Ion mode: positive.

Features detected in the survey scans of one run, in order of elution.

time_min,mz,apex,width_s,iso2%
7.59,790.564,3.7e3,1,-
7.59,203.179,3.6e3,3,-
7.59,128.061,3.5e3,3,-
7.59,115.054,3.4e3,3,-
7.59,135.116,3.1e3,3,-
7.59,249.185,3.0e3,3,-
7.59,712.451,2.9e3,2,-
7.59,131.084,2.9e3,3,-
7.59,653.436,2.8e3,3,-
7.59,443.120,2.7e3,3,-
7.59,209.153,2.6e3,3,-
7.59,171.116,2.5e3,2,-
7.59,347.186,2.5e3,3,-
7.59,400.171,2.3e3,4,-
7.59,346.274,2.3e3,3,-
7.59,687.389,1.5e4,3,43
7.59,364.162,1.0e4,4,-
7.59,756.548,1.0e4,2,-
7.59,627.533,9.9e3,43,24
7.59,727.567,7.6e3,3,-
7.59,768.576,7.5e3,3,30
7.59,207.136,7.2e3,3,-
7.59,705.587,6.9e3,24,-
7.59,744.559,6.0e3,8,-
7.59,675.433,5.5e3,2,-
7.59,836.610,5.5e3,3,-
7.59,417.198,5.1e3,3,-
7.59,850.555,5.1e3,3,-
7.59,766.568,4.9e3,3,-
7.59,796.572,4.5e3,1,-
7.59,358.164,4.5e3,4,-
7.59,359.165,4.4e3,3,-
7.59,223.167,3.8e3,3,-
7.59,604.542,3.2e3,7,-
7.59,485.188,2.8e3,3,-
7.59,876.564,2.7e3,3,-
7.59,177.163,2.7e3,3,-
7.59,794.602,2.6e3,4,-
7.59,191.178,2.5e3,3,-
7.59,878.587,2.3e3,3,-
7.60,217.104,6.3e3,4,-
7.60,813.684,3.3e3,52,-
7.60,395.204,2.7e3,4,-
7.60,757.542,2.4e3,3,-
7.60,429.156,3.7e3,5,-
7.61,480.343,4.9e3,4,-
7.61,796.548,4.6e3,2,-
7.62,313.272,1.9e4,3,-
7.62,425.286,1.2e4,3,-
7.63,149.081,4.3e3,4,-
7.63,167.011,2.7e3,13,-
7.63,189.115,2.4e3,4,-
7.64,236.070,2.6e3,3,-
7.64,284.295,2.3e3,4,-
7.65,633.516,3.7e3,4,-
7.65,410.472,2.3e3,3,-
7.65,217.107,6.2e3,3,-
7.65,247.167,3.8e3,28,-
7.65,655.500,2.9e3,5,-
7.65,109.076,2.2e3,37,-
7.66,428.335,4.6e3,2,-
7.66,166.107,3.5e3,9,-
7.66,341.304,3.3e3,11,-
7.66,460.270,2.9e3,4,-
7.66,163.098,2.7e3,4,-
7.66,369.209,1.7e4,3,-
7.66,353.232,3.0e3,2,-
7.66,110.071,2.9e3,4,-
7.66,536.467,2.3e3,3,-
7.67,388.184,4.2e3,4,-
7.68,443.215,4.1e3,3,-
7.68,511.205,2.3e3,3,-
7.69,360.221,1.2e4,3,-
7.69,605.550,9.3e3,61,-
7.69,437.196,8.7e3,8,-
7.69,175.147,6.5e3,3,-
7.69,303.217,5.6e3,3,-
7.69,189.163,5.1e3,3,-
7.69,259.242,4.2e3,2,-
7.69,574.387,4.1e3,3,-
7.69,334.164,3.9e3,5,-
7.69,473.140,3.8e3,3,-
7.69,365.200,3.8e3,3,-
7.69,221.227,3.0e3,2,-
7.69,605.441,2.6e3,3,-
7.69,601.518,2.4e3,24,-
7.69,523.153,2.4e3,3,-
7.69,806.564,1.9e4,3,-
7.69,766.567,1.7e4,3,-
7.69,614.450,1.7e4,2,-
7.69,828.550,1.7e4,3,19
7.69,118.064,1.5e4,2,-
7.69,836.612,1.4e4,3,18
7.69,376.318,1.4e4,3,-
7.69,639.390,1.4e4,3,-
7.69,344.243,1.3e4,3,-
7.69,835.661,1.3e4,3,-
7.69,796.583,1.2e4,3,-
7.69,461.186,1.2e4,3,-
7.69,495.246,1.1e4,3,-
7.69,876.563,1.1e4,3,-
7.69,754.539,9.6e3,3,-
7.69,878.580,9.1e3,3,-
7.69,603.533,8.5e3,51,-
7.69,798.539,8.4e3,3,-
7.69,341.161,8.2e3,4,-
7.69,782.851,7.9e3,2,-
7.69,818.601,6.6e3,3,18
7.69,588.435,6.4e3,3,20
7.69,742.558,6.2e3,2,-
7.69,753.581,6.1e3,2,-
7.69,641.378,6.1e3,4,24
7.69,740.554,5.7e3,3,-
7.69,335.162,5.4e3,5,-
7.69,833.647,5.1e3,3,-
7.69,941.609,5.1e3,2,50
7.69,577.519,5.1e3,45,-
7.69,723.494,5.0e3,3,-
7.69,689.402,4.9e3,3,-
7.69,161.132,4.8e3,3,-
7.69,193.158,4.8e3,3,-
7.69,792.581,4.5e3,2,-
7.69,163.147,4.2e3,2,-
7.69,207.173,3.9e3,3,-
7.69,179.142,3.7e3,3,-
7.69,574.382,3.5e3,2,-
7.69,701.357,3.5e3,3,-
7.69,757.390,3.4e3,2,-
7.69,860.614,3.2e3,3,40
7.69,622.437,3.0e3,11,-
7.69,135.116,2.9e3,3,-
7.69,685.387,2.8e3,4,-
7.69,822.601,2.8e3,3,-
7.69,441.298,2.6e3,8,-
7.69,909.540,2.6e3,30,-
7.69,119.085,2.6e3,3,-
7.69,618.483,2.4e3,12,-
7.69,105.069,2.2e3,3,-
7.70,707.374,1.7e4,3,42
7.70,832.580,1.3e4,3,-
7.70,876.571,1.0e4,4,-
7.70,804.548,6.9e3,3,-
7.70,802.532,6.8e3,3,-
7.70,794.597,6.6e3,3,-
7.70,790.559,6.5e3,5,-
7.70,741.538,4.8e3,2,-
7.70,826.565,4.1e3,3,-
7.70,724.520,4.1e3,28,-
7.70,762.605,4.0e3,3,-
7.70,455.170,3.9e3,3,-
7.70,147.115,3.8e3,3,-
7.70,776.522,3.5e3,3,-
7.70,860.606,3.2e3,3,-
7.70,321.226,3.0e3,4,-
7.70,739.570,2.7e3,3,-
7.70,793.547,2.5e3,3,-
7.70,599.503,2.3e3,43,-
7.70,816.580,2.3e3,3,-
7.70,824.550,6.6e3,3,-
7.70,406.263,6.3e3,52,-
7.70,775.364,4.9e3,3,50
7.70,359.239,3.8e3,5,-
7.71,752.537,5.4e3,15,-
7.71,362.243,4.5e3,6,-
7.71,421.234,2.6e3,38,-
7.72,217.104,6.0e3,1,-
7.72,182.961,5.3e3,62,-
7.72,713.444,4.5e3,14,-
7.72,357.299,4.5e3,3,-
7.72,340.293,3.3e3,11,-
7.73,429.298,6.6e3,3,-
7.73,546.487,4.9e3,6,-
7.73,739.466,2.6e3,2,-
7.73,716.552,5.2e3,3,-
7.73,308.293,3.7e3,3,-
7.74,415.235,1.0e4,3,-
7.74,353.265,8.7e3,3,-
7.74,133.063,3.4e3,26,-
7.74,649.468,3.2e3,3,-
7.74,205.632,3.1e3,3,-
7.74,399.256,3.3e3,8,-
7.75,270.275,3.4e3,2,-
7.76,744.561,6.3e3,8,-
7.76,677.481,2.4e3,3,-
7.76,672.523,7.2e3,3,-
7.77,383.278,4.2e3,59,-
7.77,445.335,4.0e3,88,-
7.77,258.130,2.3e3,12,-
7.78,633.455,2.8e3,3,-
7.78,628.501,9.4e3,3,-
7.78,560.409,2.7e3,8,-
7.79,510.354,1.7e4,3,-
7.79,258.133,2.5e3,6,-
7.80,210.127,8.2e3,3,-
7.80,383.203,3.4e3,2,-
7.80,230.141,2.4e3,14,-
7.80,166.104,4.1e3,6,-
7.80,589.427,3.8e3,3,-
7.80,559.130,3.4e3,2,-
7.80,281.212,2.6e3,3,-
7.81,584.474,1.0e4,3,-
7.81,104.107,9.7e3,5,-
7.81,574.383,1.7e4,4,-
7.82,331.262,1.6e4,2,-
7.82,387.182,7.7e3,3,36
7.82,369.209,3.3e3,3,-
7.82,534.391,2.7e3,79,-
7.82,375.226,1.6e4,3,-
7.82,721.402,2.4e3,1,-
7.83,540.447,1.1e4,3,-
7.83,441.251,8.8e3,3,-
7.83,362.236,4.2e3,49,-
7.83,265.253,1.6e4,3,-
7.83,536.370,1.3e4,3,-
7.83,558.354,5.7e3,3,-
7.83,545.403,4.7e3,3,-
7.83,383.203,3.7e3,2,-
7.84,100.957,5.8e3,26,-
7.84,559.373,2.3e3,3,-
7.85,578.415,1.6e4,3,-
7.85,496.420,7.8e3,3,-
7.85,501.375,7.5e3,3,-
7.85,218.151,3.6e3,72,-
7.85,628.536,2.4e3,17,-
7.85,345.209,1.2e4,3,-
7.85,199.188,7.2e3,90,-
7.85,289.250,7.0e3,2,-
7.85,836.611,4.5e3,4,-
7.85,850.557,4.1e3,3,-
7.85,329.232,2.9e3,3,-
7.85,728.565,2.7e3,9,-
7.85,601.400,2.6e3,3,-
7.85,742.555,2.5e3,4,-
7.85,804.548,2.5e3,5,-
7.85,507.200,2.4e3,6,-
7.85,769.583,2.4e3,2,-
7.85,876.575,2.4e3,4,-
7.85,431.169,2.2e3,3,-
7.86,419.214,4.6e3,3,-
7.86,713.446,4.2e3,7,-
7.86,538.484,3.1e3,2,-
7.86,367.181,2.5e3,3,-
7.86,691.420,2.5e3,1,-
7.87,457.349,1.0e4,3,-
7.87,383.278,4.0e3,4,-
7.87,435.367,3.1e3,3,-
7.87,69.994,2.9e3,24,-
7.87,169.026,4.5e3,12,-
7.87,452.394,4.0e3,3,-
7.88,371.100,1.1e4,2,22
7.88,355.067,9.0e3,2,-
7.88,539.347,9.0e3,3,-
7.88,438.505,3.7e3,3,-
7.88,489.235,2.8e3,3,-
7.88,391.340,4.7e3,3,-
7.89,369.297,5.4e3,3,-
7.89,484.470,4.8e3,3,-
7.89,559.382,2.4e3,8,-
7.89,98.960,1.6e4,24,-
7.89,100.957,5.8e3,26,-
7.89,100.510,5.3e3,23,-
7.89,91.008,2.9e3,24,-
7.89,334.309,2.5e3,7,-
7.90,91.505,1.4e4,25,-
7.90,99.513,1.2e4,23,-
7.90,489.229,2.9e3,10,-
7.90,836.618,2.7e3,2,-
7.91,165.989,9.7e3,87,-
7.91,167.986,3.9e3,76,-
7.91,790.550,2.4e3,3,-
7.91,461.266,4.5e3,20,-
7.92,421.268,2.5e3,8,-
7.92,190.106,2.3e3,17,-
7.93,143.959,9.1e3,25,-
7.93,551.349,3.5e3,3,-
7.93,713.439,3.0e3,4,-
7.93,140.995,1.4e4,26,-
7.93,284.910,3.9e3,49,-
7.94,515.358,2.9e3,52,-
7.94,184.985,1.9e4,25,-
7.94,766.538,3.9e3,3,-
7.95,328.319,8.5e3,3,-
7.96,361.234,1.8e4,70,-
7.96,383.203,3.9e3,5,-
7.96,217.104,1.0e4,21,-
7.96,428.335,8.5e3,9,-
7.96,186.981,7.1e3,25,-
7.97,604.436,3.9e3,9,-
7.97,145.954,3.8e3,26,-
7.97,230.141,2.8e3,11,-
7.97,164.118,2.2e3,18,-
7.98,472.363,7.9e3,8,-
7.98,258.130,2.8e3,16,-
7.99,452.517,2.4e3,3,-
8.00,471.333,3.7e3,37,-
8.01,284.297,1.4e4,1,-
8.01,393.212,7.0e3,3,-
8.01,310.311,6.4e3,1,-
8.01,762.591,5.7e3,21,-
8.01,111.020,5.3e3,30,-
8.01,271.154,2.3e3,4,-
8.02,194.153,1.5e4,143,-
8.02,542.357,1.5e4,3,-
8.02,445.231,6.5e3,3,-
8.02,744.559,6.5e3,21,-
8.02,371.225,6.3e3,3,-
8.02,753.527,2.9e3,4,-
8.02,790.554,2.8e3,8,-
8.02,530.208,2.7e3,4,-
8.02,564.339,4.0e3,4,-
8.02,513.216,3.8e3,4,-
8.02,496.372,3.1e3,5,-
8.02,769.579,2.4e3,2,-
8.02,833.647,2.3e3,11,-
8.03,734.568,8.3e3,39,-
8.03,814.635,3.0e3,40,-
8.03,112.017,2.3e3,12,-
8.03,360.323,3.5e3,7,-
8.03,406.534,2.8e3,3,-
8.03,622.443,2.4e3,42,-
8.04,422.301,8.5e3,6,12
8.04,354.283,5.6e3,43,-
8.04,591.382,3.5e3,3,-
8.04,321.314,2.5e3,6,-
8.04,460.269,3.3e3,21,-
8.04,733.440,2.7e3,3,-
8.04,667.560,2.6e3,4,-
8.04,327.199,2.3e3,14,-
8.05,746.597,4.6e3,45,-
8.06,384.311,3.0e3,11,-
8.06,774.611,3.4e3,34,-
8.07,560.410,4.3e3,20,-
8.07,732.554,2.4e3,25,-
8.08,603.378,5.1e3,3,-
8.08,498.489,2.3e3,3,-
8.09,676.546,1.4e4,8,-
8.09,728.565,3.4e3,6,-
8.09,562.564,2.3e3,5,-
8.10,766.547,7.0e3,11,-
8.10,466.532,3.6e3,3,-
8.10,837.620,2.4e3,3,-
8.11,868.547,2.4e3,37,-
8.12,540.534,1.6e4,4,7
8.13,546.392,9.9e3,4,-
8.14,339.182,1.3e4,3,29
8.14,339.288,9.3e3,11,-
8.14,414.270,5.2e3,12,-
8.14,568.371,5.0e3,5,-
8.14,580.470,2.5e3,8,-
8.15,832.579,1.9e4,3,-
8.15,828.550,1.8e4,3,21
8.15,876.565,1.0e4,4,-
8.15,301.076,9.6e3,11,-
8.15,794.595,9.1e3,3,-
8.15,798.540,7.5e3,3,-
8.15,327.225,6.9e3,3,-
8.15,824.550,6.5e3,5,-
8.15,867.540,5.4e3,24,-
8.15,563.231,5.1e3,3,-
8.15,713.445,5.0e3,19,-
8.15,765.514,4.0e3,3,-
8.15,711.406,3.5e3,3,-
8.15,638.450,3.5e3,3,-
8.15,483.245,3.5e3,3,-
8.15,475.157,3.3e3,3,-
8.15,860.615,3.1e3,3,39
8.15,557.222,2.9e3,10,-
8.15,816.582,2.8e3,3,-
8.15,283.261,2.7e3,4,-
8.15,895.570,2.6e3,19,-
8.15,838.630,2.6e3,9,-
8.15,682.569,2.6e3,3,-
8.15,850.552,1.9e4,3,22
8.15,796.588,1.7e4,3,-
8.15,836.611,1.6e4,3,-
8.15,265.253,1.5e4,4,-
8.15,782.851,1.3e4,2,-
8.15,835.662,1.1e4,3,-
8.15,878.582,8.4e3,4,16
8.15,602.453,8.4e3,3,-
8.15,700.487,8.4e3,3,-
8.15,818.602,7.6e3,3,-
8.15,740.552,7.5e3,3,-
8.15,742.558,7.2e3,2,-
8.15,741.534,6.9e3,4,-
8.15,666.479,6.8e3,3,22
8.15,790.563,5.6e3,3,-
8.15,184.072,5.6e3,37,-
8.15,854.563,5.3e3,3,28
8.15,792.582,4.9e3,3,-
8.15,793.548,4.9e3,3,-
8.15,509.263,4.7e3,3,-
8.15,463.203,4.4e3,3,-
8.15,725.830,4.3e3,2,-
8.15,337.104,4.2e3,47,-
8.15,822.598,4.1e3,3,-
8.15,820.512,4.1e3,5,-
8.15,762.608,3.8e3,3,-
8.15,670.421,3.7e3,12,23
8.15,826.567,3.6e3,5,-
